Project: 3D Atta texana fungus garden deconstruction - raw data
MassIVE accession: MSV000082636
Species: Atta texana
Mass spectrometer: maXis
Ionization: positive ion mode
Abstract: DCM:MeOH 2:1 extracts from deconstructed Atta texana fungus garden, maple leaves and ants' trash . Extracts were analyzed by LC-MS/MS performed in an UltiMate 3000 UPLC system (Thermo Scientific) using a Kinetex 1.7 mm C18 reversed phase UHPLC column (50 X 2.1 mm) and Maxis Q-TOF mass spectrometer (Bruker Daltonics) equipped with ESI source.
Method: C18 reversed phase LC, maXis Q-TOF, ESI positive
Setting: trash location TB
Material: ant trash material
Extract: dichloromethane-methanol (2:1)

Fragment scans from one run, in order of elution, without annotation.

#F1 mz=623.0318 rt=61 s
540.0065 | 100%; 623.0321 | 87%; 477.9897 | 36%; 558.0157 | 35%; 475.9951 | 24%;
393.9709 | 23%; 455.9879 | 21%; 413.9792 | 19%; 415.9730 | 13%; 331.9541 | 11%;
541.0092 | 11%; 351.9591 | 9%; 457.9841 | 7%; 289.9434 | 6%; 287.9477 | 6%;
478.9842 | 5%; 353.9570 | 5%; 559.0186 | 5%; 269.9383 | 4%; 352.9431 | 4%;
125.9928 | 4%; 204.9746 | 4%; 416.9588 | 4%; 292.9247 | 4%; 333.9529 | 4%;
291.9419 | 4%; 311.9471 | 4%; 329.9588 | 4%

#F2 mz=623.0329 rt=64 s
540.0063 | 100%; 623.0328 | 94%; 477.9896 | 42%; 558.0165 | 36%; 475.9939 | 25%;
393.9699 | 24%; 455.9872 | 22%; 415.9720 | 16%; 413.9773 | 15%; 541.0098 | 14%;
331.9538 | 14%; 351.9603 | 11%; 457.9833 | 8%; 289.9423 | 7%; 353.9556 | 5%;
329.9576 | 5%; 125.9924 | 5%; 395.9656 | 5%; 269.9378 | 5%; 559.0197 | 4%;
291.9384 | 4%; 333.9487 | 4%; 287.9488 | 4%; 478.9916 | 4%; 371.9689 | 4%;
373.9648 | 4%

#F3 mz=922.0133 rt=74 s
922.0069 | 100%; 147.0092 | 8%; 744.5756 | 7%; 474.0868 | 6%; 718.5322 | 6%;
273.3292 | 6%; 297.1291 | 5%; 299.1448 | 5%; 508.1040 | 5%; 508.1920 | 5%;
557.5269 | 5%

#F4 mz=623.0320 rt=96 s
540.0061 | 100%; 623.0309 | 93%; 477.9894 | 37%; 558.0158 | 33%; 475.9947 | 22%;
455.9871 | 21%; 393.9695 | 21%; 415.9716 | 16%; 413.9770 | 16%; 331.9541 | 12%;
351.9604 | 11%; 541.0079 | 11%; 457.9844 | 7%; 289.9427 | 6%; 478.9892 | 5%;
329.9579 | 5%; 559.0204 | 5%; 353.9539 | 4%; 269.9374 | 4%; 333.9484 | 4%;
291.9380 | 4%; 290.9277 | 4%; 287.9465 | 4%; 391.9764 | 4%; 245.9369 | 4%;
267.9415 | 3%

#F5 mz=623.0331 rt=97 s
540.0061 | 100%; 623.0328 | 90%; 477.9899 | 40%; 558.0176 | 33%; 475.9926 | 23%;
393.9711 | 23%; 455.9873 | 21%; 413.9765 | 16%; 415.9739 | 14%; 331.9538 | 13%;
541.0099 | 11%; 351.9616 | 10%; 289.9447 | 6%; 457.9844 | 6%; 287.9471 | 5%;
329.9586 | 4%; 291.9397 | 4%; 373.9652 | 4%; 352.9483 | 4%; 395.9669 | 4%;
559.0194 | 4%; 333.9503 | 4%; 311.9498 | 4%; 391.9747 | 3%; 478.9903 | 3%;
269.9377 | 3%

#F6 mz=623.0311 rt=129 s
540.0054 | 100%; 623.0309 | 90%; 477.9878 | 42%; 558.0161 | 32%; 475.9933 | 25%;
393.9699 | 24%; 455.9879 | 18%; 413.9763 | 17%; 331.9543 | 12%; 541.0070 | 12%;
415.9719 | 12%; 351.9605 | 7%; 289.9430 | 7%; 457.9836 | 7%; 353.9546 | 5%;
559.0185 | 5%; 478.9862 | 5%; 395.9663 | 5%; 290.9275 | 4%; 333.9485 | 4%;
373.9629 | 4%; 287.9494 | 4%; 329.9577 | 4%; 416.9561 | 3%; 269.9381 | 3%;
125.9926 | 3%

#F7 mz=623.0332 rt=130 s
540.0056 | 100%; 623.0309 | 91%; 477.9888 | 41%; 558.0161 | 34%; 475.9941 | 23%;
393.9686 | 21%; 455.9869 | 21%; 415.9712 | 16%; 413.9745 | 14%; 541.0096 | 12%;
331.9528 | 11%; 351.9591 | 7%; 289.9435 | 7%; 457.9829 | 7%; 478.9877 | 5%;
269.9358 | 5%; 353.9569 | 5%; 373.9637 | 4%; 291.9373 | 4%; 559.0179 | 4%;
287.9460 | 4%; 333.9501 | 4%; 352.9420 | 4%; 391.9762 | 4%; 274.9313 | 4%;
329.9551 | 4%; 290.9275 | 4%; 395.9656 | 3%

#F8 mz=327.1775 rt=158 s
327.1776 | 100%; 325.1638 | 24%; 187.0773 | 10%; 187.1086 | 9%; 178.1202 | 9%;
325.1237 | 8%; 111.0866 | 8%; 143.0699 | 8%; 169.0861 | 8%; 225.1016 | 8%;
309.1824 | 8%; 119.0886 | 7%; 215.1057 | 7%; 195.0994 | 7%; 219.1141 | 7%;
145.0906 | 7%; 111.0464 | 6%; 109.0674 | 6%; 308.1532 | 6%; 125.0705 | 6%;
209.1171 | 6%; 197.0669 | 6%; 188.0777 | 6%; 100.0766 | 6%; 265.1452 | 6%;
207.1104 | 6%; 175.1071 | 6%; 122.1009 | 6%; 204.0714 | 6%; 205.1190 | 6%;
209.0731 | 6%; 189.1256 | 6%; 223.0780 | 5%; 183.1214 | 5%; 218.0932 | 5%;
236.1434 | 5%

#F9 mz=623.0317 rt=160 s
540.0056 | 100%; 623.0314 | 98%; 477.9897 | 39%; 558.0173 | 34%; 475.9934 | 26%;
393.9703 | 24%; 455.9884 | 20%; 415.9742 | 15%; 541.0059 | 15%; 413.9776 | 14%;
331.9543 | 13%; 289.9431 | 9%; 351.9604 | 9%; 457.9817 | 6%; 353.9543 | 6%;
478.9876 | 5%; 291.9378 | 5%; 329.9593 | 5%; 309.9533 | 5%; 287.9483 | 4%;
373.9669 | 4%; 333.9503 | 4%; 559.0162 | 4%; 269.9362 | 4%; 395.9688 | 4%;
391.9768 | 4%; 290.9284 | 4%; 352.9461 | 3%; 411.9814 | 3%; 245.9384 | 3%

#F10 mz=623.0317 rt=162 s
540.0063 | 100%; 623.0308 | 94%; 477.9893 | 42%; 558.0161 | 34%; 475.9950 | 23%;
393.9704 | 20%; 455.9877 | 20%; 413.9771 | 14%; 415.9716 | 14%; 541.0095 | 11%;
331.9544 | 10%; 457.9852 | 9%; 351.9604 | 9%; 353.9560 | 5%; 287.9475 | 5%;
291.9369 | 5%; 289.9432 | 5%; 269.9386 | 5%; 373.9635 | 4%; 478.9854 | 4%;
329.9595 | 4%; 309.9507 | 4%; 311.9463 | 4%; 333.9529 | 4%; 290.9286 | 3%;
391.9772 | 3%; 559.0190 | 3%; 204.9744 | 3%; 411.9791 | 3%

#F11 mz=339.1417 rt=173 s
339.1408 | 100%; 187.1465 | 26%; 171.1169 | 18%; 229.1210 | 18%; 133.1008 | 17%;
188.1483 | 17%; 257.1503 | 17%; 197.1332 | 15%; 174.1361 | 15%; 321.1245 | 14%;
337.1225 | 14%; 147.0837 | 14%; 189.0909 | 14%; 188.1148 | 12%; 247.1291 | 12%;
121.0633 | 11%; 175.0728 | 11%; 187.1160 | 10%; 337.1529 | 10%; 172.1217 | 10%;
160.0843 | 10%; 159.0767 | 10%; 107.0891 | 10%; 146.1033 | 9%; 145.1052 | 9%;
261.1452 | 9%; 199.1130 | 9%; 137.0568 | 9%; 185.1319 | 9%; 205.1228 | 9%;
323.1330 | 9%; 211.1469 | 9%; 261.1097 | 9%; 248.1230 | 9%; 279.1194 | 9%;
322.1339 | 9%

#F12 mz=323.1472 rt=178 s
323.1425 | 100%; 305.1346 | 56%; 264.0684 | 56%; 321.1324 | 55%; 145.1017 | 49%;
135.0816 | 33%; 109.0652 | 32%; 153.0631 | 31%; 307.1442 | 30%; 143.0852 | 28%;
177.0892 | 27%; 157.1022 | 26%; 308.0541 | 25%; 187.0799 | 24%; 287.1265 | 24%;
179.1113 | 23%; 131.0814 | 22%; 235.1179 | 22%; 117.0679 | 22%; 183.1160 | 22%;
186.0938 | 20%; 197.1309 | 20%; 236.0762 | 20%; 273.0956 | 20%; 172.0837 | 19%;
261.1231 | 19%; 152.1119 | 18%; 149.0270 | 18%; 97.0652 | 18%; 260.1264 | 17%;
121.0705 | 17%; 186.1345 | 17%; 149.1011 | 17%; 171.0785 | 16%; 244.0879 | 16%;
245.0871 | 16%

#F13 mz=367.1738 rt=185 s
367.1719 | 100%; 365.1537 | 54%; 231.1372 | 24%; 109.0657 | 17%; 147.0794 | 15%;
365.1982 | 15%; 162.0890 | 15%; 135.0822 | 13%; 187.0774 | 13%; 209.0969 | 13%;
349.1670 | 12%; 213.1279 | 11%; 347.2029 | 11%; 147.1160 | 11%; 159.1180 | 11%;
183.1173 | 11%; 245.1145 | 11%; 139.0989 | 10%; 211.1133 | 10%; 177.0926 | 9%;
243.1397 | 9%; 217.1188 | 9%; 221.1360 | 9%; 119.0521 | 9%; 185.1343 | 9%;
225.1667 | 9%; 195.1028 | 9%; 230.0825 | 8%; 257.1570 | 8%; 213.0958 | 8%;
349.1320 | 8%; 163.1186 | 8%; 151.1191 | 8%; 287.1757 | 8%; 133.0990 | 8%;
321.1597 | 8%

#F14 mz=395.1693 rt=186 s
395.1653 | 100%; 393.1531 | 27%; 215.1054 | 17%; 335.1392 | 17%; 351.1795 | 15%;
161.0992 | 14%; 377.1475 | 14%; 147.0836 | 14%; 109.0658 | 13%; 184.1248 | 13%;
203.1097 | 13%; 189.1230 | 13%; 147.1159 | 13%; 181.1018 | 12%; 111.0831 | 12%;
289.1387 | 12%; 161.0639 | 11%; 378.1935 | 11%; 201.0549 | 11%; 175.1113 | 11%;
125.0796 | 10%; 273.1470 | 10%; 185.1323 | 10%; 220.1325 | 10%; 335.1826 | 10%;
212.1543 | 10%; 231.1078 | 10%; 331.1520 | 10%; 157.0590 | 10%; 336.2186 | 9%;
95.0485 | 9%; 187.1119 | 9%; 181.1310 | 9%; 209.1220 | 9%; 217.1594 | 9%;
299.0991 | 9%

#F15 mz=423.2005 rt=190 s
423.2016 | 100%; 421.1897 | 20%; 405.1891 | 16%; 361.1768 | 14%; 221.1375 | 11%;
163.0745 | 11%; 407.1882 | 10%; 175.1114 | 10%; 335.1404 | 10%; 164.1082 | 10%;
263.1295 | 9%; 406.1998 | 8%; 195.1010 | 8%; 205.0902 | 8%; 153.0911 | 8%;
161.0986 | 8%; 251.1208 | 8%; 306.1281 | 8%; 188.1237 | 8%; 215.0980 | 7%;
361.2029 | 7%; 369.1667 | 7%; 177.0541 | 7%; 295.1099 | 7%; 207.1294 | 7%;
263.0878 | 7%; 147.0837 | 7%; 165.0884 | 7%; 189.0910 | 7%; 241.1160 | 7%;
215.0725 | 7%; 223.1017 | 7%; 219.1396 | 7%; 192.1061 | 7%; 149.0604 | 6%;
404.1462 | 6%

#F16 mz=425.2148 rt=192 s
425.2125 | 100%; 423.2007 | 73%; 407.2022 | 29%; 95.0498 | 15%; 405.1888 | 15%;
175.1111 | 14%; 406.1907 | 11%; 181.0874 | 10%; 177.0892 | 10%; 185.1288 | 10%;
260.1288 | 10%; 213.0883 | 10%; 237.1263 | 10%; 259.1237 | 9%; 149.0977 | 9%;
159.0833 | 9%; 241.1078 | 9%; 389.1920 | 8%; 240.1168 | 8%; 252.1327 | 8%;
155.0882 | 8%; 256.1002 | 8%; 135.0826 | 8%; 209.1192 | 8%; 257.1565 | 8%;
147.0802 | 7%; 157.0987 | 7%; 133.1043 | 7%; 173.0971 | 7%; 191.1048 | 7%;
381.2267 | 7%; 305.1374 | 7%; 163.0765 | 7%; 201.1199 | 7%; 291.1410 | 7%;
239.1013 | 6%

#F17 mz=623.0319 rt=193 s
540.0056 | 100%; 623.0307 | 98%; 477.9889 | 40%; 558.0170 | 39%; 475.9942 | 25%;
393.9706 | 24%; 455.9865 | 19%; 415.9711 | 16%; 413.9765 | 15%; 541.0090 | 12%;
331.9550 | 12%; 351.9608 | 9%; 289.9438 | 7%; 457.9826 | 7%; 287.9492 | 5%;
353.9564 | 5%; 559.0179 | 5%; 329.9588 | 5%; 478.9872 | 5%; 291.9397 | 5%;
125.9926 | 5%; 290.9263 | 4%; 373.9616 | 4%; 476.9915 | 4%; 269.9367 | 4%;
411.9819 | 4%; 395.9658 | 4%; 602.0234 | 4%

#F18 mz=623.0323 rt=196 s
540.0057 | 100%; 623.0308 | 96%; 477.9899 | 42%; 558.0164 | 37%; 475.9935 | 22%;
455.9872 | 20%; 393.9707 | 20%; 415.9720 | 16%; 413.9776 | 14%; 541.0103 | 13%;
331.9527 | 12%; 289.9428 | 9%; 351.9608 | 8%; 457.9828 | 7%; 269.9372 | 5%;
125.9927 | 5%; 329.9562 | 5%; 311.9476 | 5%; 478.9883 | 5%; 373.9641 | 5%;
333.9486 | 5%; 353.9538 | 4%; 291.9401 | 4%; 395.9652 | 4%; 290.9286 | 4%

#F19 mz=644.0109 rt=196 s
641.2977 | 100%; 642.3087 | 62%; 644.0111 | 20%; 583.2947 | 13%; 337.1619 | 12%;
321.1725 | 11%; 367.1669 | 11%; 265.1420 | 10%; 187.0843 | 9%; 119.0848 | 9%;
297.1323 | 9%; 361.1657 | 9%; 203.1029 | 9%; 346.1570 | 8%; 584.2914 | 8%;
278.1494 | 8%; 321.1316 | 8%; 347.1534 | 8%; 333.1261 | 8%; 331.1519 | 8%;
363.1396 | 7%; 313.2010 | 7%; 509.2272 | 7%; 170.1249 | 7%; 461.2077 | 7%;
193.0862 | 7%; 233.1381 | 7%; 217.0499 | 7%; 339.1725 | 7%; 383.2022 | 7%;
329.0984 | 6%; 375.2139 | 6%; 514.3007 | 6%; 181.1159 | 6%; 205.0603 | 6%;
381.1848 | 6%

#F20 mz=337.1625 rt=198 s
337.1592 | 100%; 335.1498 | 48%; 335.0857 | 32%; 147.0775 | 32%; 159.0798 | 32%;
318.1677 | 31%; 201.1288 | 31%; 169.1025 | 29%; 320.1545 | 29%; 135.0798 | 29%;
139.0755 | 27%; 185.0946 | 26%; 119.0866 | 25%; 109.0648 | 24%; 174.0981 | 23%;
175.0755 | 22%; 197.0977 | 22%; 246.1456 | 21%; 292.1512 | 21%; 223.1476 | 21%;
157.0999 | 20%; 271.1251 | 20%; 202.1309 | 19%; 239.1396 | 19%; 192.1023 | 19%;
291.1635 | 19%; 211.1522 | 19%; 182.0819 | 18%; 233.0841 | 18%; 105.0698 | 18%;
227.1420 | 18%; 215.1460 | 17%; 201.1632 | 17%; 233.1131 | 17%; 285.1826 | 17%;
145.1023 | 17%

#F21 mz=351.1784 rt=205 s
351.1829 | 100%; 133.1016 | 45%; 135.0842 | 40%; 149.0963 | 37%; 211.1078 | 35%;
349.1984 | 30%; 173.0963 | 29%; 215.1476 | 28%; 197.0889 | 27%; 331.1525 | 25%;
186.0926 | 25%; 123.0472 | 24%; 213.1261 | 24%; 125.0590 | 24%; 153.0955 | 24%;
243.1093 | 22%; 332.1809 | 22%; 159.1172 | 21%; 160.1245 | 20%; 237.1192 | 20%;
349.1597 | 20%; 207.0951 | 19%; 335.1444 | 19%; 175.1141 | 19%; 211.1442 | 19%;
161.1002 | 19%; 218.1136 | 19%; 203.1414 | 19%; 241.0414 | 19%; 205.1261 | 18%;
291.1912 | 18%; 226.0854 | 18%; 173.1338 | 17%; 303.2116 | 17%; 159.0795 | 17%;
287.1586 | 17%

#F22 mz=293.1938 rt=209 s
230.1063 | 100%; 248.1171 | 89%; 257.1185 | 42%; 212.0963 | 15%; 249.1191 | 8%;
231.1110 | 7%; 275.1258 | 7%; 239.1061 | 6%; 193.1208 | 6%; 207.0896 | 5%;
253.1198 | 5%; 194.0843 | 5%; 271.1355 | 4%; 280.1331 | 3%; 131.0887 | 3%;
261.1185 | 3%; 193.0745 | 3%; 111.0458 | 3%; 213.1012 | 3%; 252.1043 | 3%;
123.0777 | 3%; 191.1432 | 3%; 272.1348 | 3%; 171.1176 | 3%; 202.1209 | 3%;
228.0894 | 3%; 276.1334 | 2%; 189.0849 | 2%; 133.1007 | 2%; 217.1232 | 2%;
213.1268 | 2%; 232.1466 | 2%; 259.1242 | 2%; 183.1160 | 2%; 145.1006 | 2%;
149.0989 | 2%

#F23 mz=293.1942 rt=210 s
248.1169 | 100%; 230.1060 | 90%; 249.1198 | 20%; 212.0962 | 19%; 257.1215 | 17%;
231.1056 | 15%; 275.1376 | 14%; 271.1302 | 12%; 239.1043 | 11%; 145.1007 | 11%;
156.1374 | 11%; 253.1246 | 10%; 119.0845 | 10%; 191.1128 | 9%; 259.1277 | 9%;
123.0800 | 8%; 159.1194 | 8%; 145.0683 | 8%; 231.1427 | 8%; 121.0631 | 7%;
194.0826 | 7%; 207.1356 | 7%; 249.1480 | 7%; 263.0906 | 7%; 175.0777 | 7%;
189.0879 | 7%; 95.0866 | 7%; 195.0618 | 7%; 213.1620 | 7%; 187.0738 | 7%;
213.1291 | 6%; 173.0933 | 6%; 265.1033 | 6%; 211.1508 | 6%; 236.1053 | 6%;
135.0791 | 6%

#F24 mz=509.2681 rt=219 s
509.2630 | 100%; 507.2532 | 78%; 165.0921 | 21%; 171.1206 | 20%; 189.0917 | 18%;
205.1224 | 17%; 113.0573 | 17%; 177.0894 | 16%; 275.1566 | 16%; 201.1298 | 16%;
506.3168 | 14%; 175.1104 | 14%; 447.2369 | 14%; 161.0974 | 14%; 213.1271 | 14%;
189.1264 | 13%; 239.0886 | 13%; 506.2550 | 13%; 233.1195 | 13%; 203.0775 | 13%;
289.1395 | 13%; 506.2188 | 13%; 207.1123 | 13%; 278.1137 | 12%; 253.1616 | 12%;
297.1801 | 12%; 231.0946 | 12%; 311.1284 | 12%; 184.1169 | 12%; 493.2726 | 12%;
119.0877 | 12%; 494.2703 | 12%; 447.2666 | 11%; 183.0997 | 11%; 383.2486 | 11%;
287.1443 | 11%

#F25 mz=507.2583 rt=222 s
507.2588 | 100%; 505.2366 | 39%; 173.0944 | 30%; 161.0950 | 29%; 505.2787 | 22%;
343.1818 | 21%; 491.2543 | 19%; 489.2465 | 19%; 201.1269 | 18%; 119.0880 | 16%;
445.2542 | 16%; 250.1638 | 16%; 191.0679 | 15%; 236.1523 | 15%; 275.1747 | 14%;
189.0902 | 14%; 307.1648 | 14%; 357.1992 | 14%; 139.0763 | 14%; 187.1091 | 14%;
443.2410 | 14%; 151.0762 | 13%; 243.1341 | 13%; 99.0459 | 13%; 504.3069 | 13%;
249.1555 | 13%; 217.1201 | 13%; 195.1185 | 12%; 153.0682 | 12%; 183.0980 | 12%;
171.1185 | 12%; 120.0816 | 12%; 163.0816 | 11%; 259.1698 | 11%; 288.1644 | 11%;
211.1478 | 11%

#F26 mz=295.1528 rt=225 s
295.1512 | 100%; 248.0928 | 14%; 196.0650 | 13%; 171.1145 | 13%; 231.1352 | 11%;
177.1288 | 9%; 219.1367 | 9%; 172.1193 | 8%; 173.0927 | 8%; 249.1730 | 8%;
149.1007 | 8%; 175.1402 | 7%; 173.1270 | 7%; 137.0562 | 7%; 177.0914 | 7%;
163.0477 | 7%; 149.0683 | 7%; 119.0900 | 6%; 157.1031 | 6%; 155.0832 | 6%;
175.1062 | 6%; 99.0459 | 6%; 126.1007 | 6%; 236.1310 | 6%; 277.1387 | 6%;
293.1681 | 6%; 161.0982 | 6%; 97.0652 | 5%; 137.0931 | 5%; 217.1233 | 5%;
183.1171 | 5%; 191.1771 | 5%; 96.0918 | 5%; 147.1161 | 5%; 293.1369 | 5%;
198.0921 | 5%

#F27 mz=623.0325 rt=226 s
540.0066 | 100%; 623.0326 | 93%; 477.9899 | 41%; 558.0154 | 34%; 475.9940 | 24%;
393.9711 | 21%; 455.9875 | 19%; 331.9542 | 14%; 541.0099 | 14%; 415.9734 | 14%;
413.9759 | 12%; 351.9604 | 10%; 289.9437 | 6%; 457.9850 | 6%; 290.9257 | 5%;
478.9870 | 5%; 329.9590 | 4%; 353.9557 | 4%; 291.9388 | 4%; 333.9493 | 4%;
559.0216 | 4%; 269.9381 | 3%

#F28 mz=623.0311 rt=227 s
540.0071 | 100%; 623.0316 | 93%; 477.9881 | 38%; 558.0158 | 34%; 393.9720 | 25%;
475.9953 | 22%; 455.9872 | 22%; 331.9554 | 16%; 415.9739 | 15%; 413.9775 | 14%;
541.0112 | 13%; 351.9625 | 8%; 289.9452 | 8%; 353.9563 | 7%; 457.9853 | 7%;
290.9307 | 6%; 478.9886 | 6%; 287.9492 | 5%; 333.9505 | 5%; 291.9407 | 5%;
329.9598 | 4%; 559.0206 | 4%; 269.9372 | 4%; 395.9701 | 4%; 349.9625 | 4%

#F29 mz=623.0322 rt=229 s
540.0057 | 100%; 623.0320 | 92%; 477.9876 | 38%; 558.0150 | 32%; 393.9710 | 24%;
455.9872 | 23%; 475.9941 | 20%; 413.9763 | 16%; 415.9724 | 13%; 541.0068 | 11%;
331.9543 | 11%; 351.9598 | 9%; 289.9445 | 9%; 457.9837 | 6%; 353.9556 | 5%;
559.0206 | 5%; 478.9897 | 5%; 333.9482 | 5%; 395.9679 | 5%; 287.9482 | 5%;
373.9649 | 4%; 269.9373 | 4%; 274.9323 | 4%; 329.9595 | 4%; 291.9388 | 4%;
290.9293 | 3%

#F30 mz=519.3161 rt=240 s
519.3104 | 100%; 319.1364 | 41%; 171.1147 | 32%; 517.2897 | 30%; 189.0873 | 29%;
187.1502 | 26%; 517.2317 | 24%; 501.3078 | 23%; 173.1326 | 23%; 501.2405 | 22%;
185.1333 | 22%; 241.1570 | 20%; 199.1147 | 20%; 191.1074 | 19%; 111.0846 | 18%;
167.1081 | 18%; 189.1631 | 17%; 231.1401 | 17%; 273.1430 | 16%; 233.1307 | 16%;
291.1911 | 16%; 137.0959 | 16%; 157.1061 | 15%; 189.1274 | 15%; 159.1175 | 15%;
233.1562 | 15%; 205.1205 | 14%; 265.1437 | 14%; 223.0995 | 14%; 227.1412 | 14%;
163.0755 | 14%; 215.1429 | 14%; 109.0683 | 14%; 183.1170 | 14%; 203.1084 | 14%;
197.1347 | 13%

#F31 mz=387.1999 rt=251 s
231.0830 | 100%; 387.1991 | 50%; 198.1017 | 21%; 214.0943 | 10%; 200.1181 | 8%;
232.0858 | 7%; 187.1071 | 7%; 199.1108 | 7%; 207.1125 | 6%; 119.0865 | 6%;
124.0847 | 6%; 145.0982 | 6%; 121.0653 | 5%; 135.0788 | 5%; 201.1287 | 5%;
129.0701 | 5%; 133.1009 | 4%; 149.0954 | 4%; 159.0417 | 4%; 299.1740 | 4%;
256.1403 | 4%; 285.1248 | 4%; 175.1143 | 4%; 351.1522 | 4%; 122.0738 | 4%;
233.0906 | 4%; 131.0867 | 4%; 241.0861 | 4%; 245.1912 | 4%; 234.1277 | 3%;
245.1534 | 3%; 161.1311 | 3%; 235.1414 | 3%; 311.2041 | 3%; 173.0795 | 3%;
210.1060 | 3%

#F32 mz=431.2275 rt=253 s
431.2257 | 100%; 275.1097 | 96%; 276.1136 | 18%; 217.1046 | 7%; 161.0954 | 7%;
373.2176 | 6%; 187.1163 | 5%; 133.1008 | 5%; 175.1139 | 4%; 181.1220 | 4%;
147.1134 | 4%; 151.0776 | 4%; 149.1000 | 4%; 239.1803 | 4%; 231.1351 | 3%;
183.1136 | 3%; 203.1460 | 3%; 159.1139 | 3%; 185.0960 | 3%; 157.1037 | 3%;
413.2205 | 3%; 109.0651 | 3%; 230.1153 | 3%; 187.0829 | 3%; 429.2285 | 3%;
207.1351 | 3%; 277.1155 | 3%; 215.1361 | 3%; 257.1574 | 3%; 169.0878 | 3%;
177.1212 | 3%; 197.1348 | 3%; 119.0836 | 3%; 221.1202 | 3%; 219.1335 | 3%;
165.0867 | 3%

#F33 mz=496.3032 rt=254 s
496.3038 | 100%; 272.1729 | 20%; 135.0798 | 19%; 260.1646 | 19%; 221.1166 | 18%;
107.0862 | 18%; 494.2877 | 18%; 478.3000 | 16%; 189.1315 | 14%; 145.1043 | 13%;
231.1366 | 12%; 179.1049 | 12%; 213.1278 | 12%; 223.1459 | 11%; 187.1150 | 11%;
159.1162 | 11%; 99.0405 | 11%; 215.1088 | 11%; 300.1726 | 11%; 432.2817 | 11%;
185.1314 | 10%; 217.1224 | 10%; 395.2203 | 10%; 121.0658 | 9%; 199.1095 | 9%;
208.0931 | 9%; 147.1157 | 9%; 187.1483 | 9%; 125.0611 | 9%; 175.1146 | 9%;
223.1079 | 9%; 347.1950 | 9%; 201.1261 | 9%; 229.1201 | 9%; 173.0972 | 9%;
201.0924 | 9%

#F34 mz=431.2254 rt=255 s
275.1110 | 100%; 431.2277 | 93%; 217.1031 | 19%; 276.1149 | 11%; 413.2176 | 10%;
373.2220 | 8%; 429.2204 | 6%; 121.1013 | 5%; 225.1320 | 5%; 374.2309 | 5%;
173.0986 | 4%; 233.1564 | 4%; 157.1015 | 4%; 147.0788 | 4%; 219.1016 | 3%;
185.0976 | 3%; 128.0664 | 3%; 173.1354 | 3%; 201.1291 | 3%; 313.2232 | 3%;
163.1104 | 3%; 187.0744 | 3%; 159.0804 | 3%; 175.1141 | 3%; 224.1530 | 3%;
167.1065 | 3%; 197.1374 | 3%; 161.0979 | 3%; 429.2747 | 3%; 95.0866 | 3%;
181.0889 | 3%; 341.2155 | 3%; 291.1736 | 3%; 195.1010 | 2%; 217.1612 | 2%;
412.2525 | 2%

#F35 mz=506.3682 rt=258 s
304.1749 | 100%; 236.1477 | 29%; 149.0975 | 14%; 162.1150 | 11%; 274.1647 | 11%;
145.1007 | 11%; 305.1822 | 11%; 191.1063 | 10%; 454.3509 | 10%; 185.1329 | 10%;
488.3544 | 10%; 175.1086 | 9%; 207.1399 | 9%; 195.1402 | 8%; 143.0866 | 8%;
183.1156 | 8%; 243.1761 | 7%; 175.0729 | 7%; 203.0782 | 7%; 506.3701 | 7%;
193.1264 | 7%; 191.1382 | 7%; 173.0987 | 6%; 157.1048 | 6%; 449.3008 | 6%;
187.1147 | 6%; 204.1335 | 6%; 443.2386 | 6%; 213.1268 | 6%; 229.1213 | 6%;
237.1546 | 6%; 227.1049 | 6%; 491.2590 | 6%; 201.1264 | 6%; 247.1033 | 6%;
247.1367 | 6%

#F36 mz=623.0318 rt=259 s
540.0063 | 100%; 623.0306 | 83%; 477.9894 | 39%; 558.0158 | 36%; 475.9935 | 25%;
393.9708 | 25%; 455.9877 | 21%; 413.9749 | 14%; 415.9732 | 14%; 331.9528 | 13%;
351.9598 | 10%; 541.0093 | 9%; 289.9430 | 8%; 457.9834 | 7%; 287.9484 | 6%;
478.9886 | 6%; 329.9582 | 5%; 395.9681 | 4%; 290.9299 | 4%; 373.9650 | 4%;
559.0166 | 4%; 269.9367 | 4%; 352.9425 | 3%; 353.9536 | 3%

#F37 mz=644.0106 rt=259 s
644.0063 | 100%; 205.1222 | 70%; 111.0791 | 65%; 165.1304 | 58%; 199.1032 | 53%;
149.0971 | 48%; 626.2809 | 46%; 454.1904 | 45%; 447.2345 | 45%; 589.2891 | 43%;
251.1772 | 43%; 174.1107 | 42%; 177.0914 | 42%; 421.2350 | 41%; 206.0481 | 40%;
173.0924 | 39%; 171.1079 | 38%; 123.0539 | 37%; 642.3180 | 37%; 307.1277 | 36%;
143.0709 | 35%; 123.0822 | 34%; 198.0957 | 34%; 231.0989 | 34%; 339.1469 | 34%;
219.1007 | 33%; 221.1229 | 33%; 329.1784 | 33%; 130.0832 | 33%; 515.2217 | 33%;
195.0937 | 32%; 625.2702 | 32%; 342.1309 | 31%; 377.2002 | 31%; 384.1750 | 31%;
447.1942 | 31%

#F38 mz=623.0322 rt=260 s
540.0060 | 100%; 623.0311 | 86%; 477.9888 | 39%; 558.0161 | 34%; 393.9703 | 25%;
475.9941 | 25%; 455.9873 | 18%; 413.9762 | 13%; 415.9703 | 13%; 331.9543 | 11%;
541.0073 | 10%; 351.9584 | 9%; 289.9428 | 7%; 457.9800 | 7%; 373.9636 | 5%;
290.9272 | 5%; 291.9374 | 5%; 478.9915 | 5%; 329.9594 | 5%; 559.0192 | 4%;
411.9799 | 4%; 269.9359 | 4%; 395.9675 | 4%; 245.9364 | 4%; 353.9551 | 4%;
287.9463 | 3%; 309.9522 | 3%; 204.9742 | 3%; 125.9904 | 3%

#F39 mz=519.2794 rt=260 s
519.2757 | 100%; 363.1625 | 49%; 305.1559 | 11%; 517.2624 | 11%; 461.2685 | 7%;
501.2611 | 5%; 364.1636 | 5%; 203.1425 | 3%; 188.1170 | 3%; 187.1470 | 3%;
145.1038 | 3%; 283.1670 | 2%; 173.1326 | 2%; 462.2736 | 2%; 233.1525 | 2%;
149.1318 | 2%; 175.1129 | 2%; 161.0964 | 2%; 157.0862 | 2%; 171.1188 | 2%;
133.1006 | 2%; 191.1064 | 2%; 199.1134 | 2%; 143.0852 | 2%; 175.1477 | 2%;
219.1329 | 2%; 159.1186 | 2%; 187.1110 | 2%; 459.2471 | 2%; 201.1254 | 2%;
245.1156 | 2%; 455.2759 | 2%; 151.0743 | 2%; 215.1078 | 2%; 345.1538 | 2%;
193.1230 | 2%

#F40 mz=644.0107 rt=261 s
473.1953 | 100%; 386.1519 | 76%; 644.0137 | 70%; 209.1206 | 57%; 131.0888 | 53%;
411.1488 | 51%; 261.1153 | 50%; 223.1281 | 49%; 245.1541 | 40%; 281.1331 | 38%;
187.1457 | 38%; 183.1076 | 36%; 227.1052 | 36%; 642.2863 | 34%; 385.1314 | 33%;
319.1888 | 32%; 291.1894 | 32%; 283.1198 | 31%; 147.1109 | 31%; 132.1077 | 30%;
161.0957 | 30%; 257.0932 | 30%; 297.1585 | 30%; 384.1609 | 30%; 418.1613 | 29%;
182.1408 | 28%; 365.1404 | 28%; 205.0890 | 27%; 164.1047 | 27%; 229.1102 | 27%;
163.0716 | 27%; 175.1124 | 27%; 310.0359 | 27%; 336.1492 | 26%; 395.0772 | 26%;
397.1935 | 26%
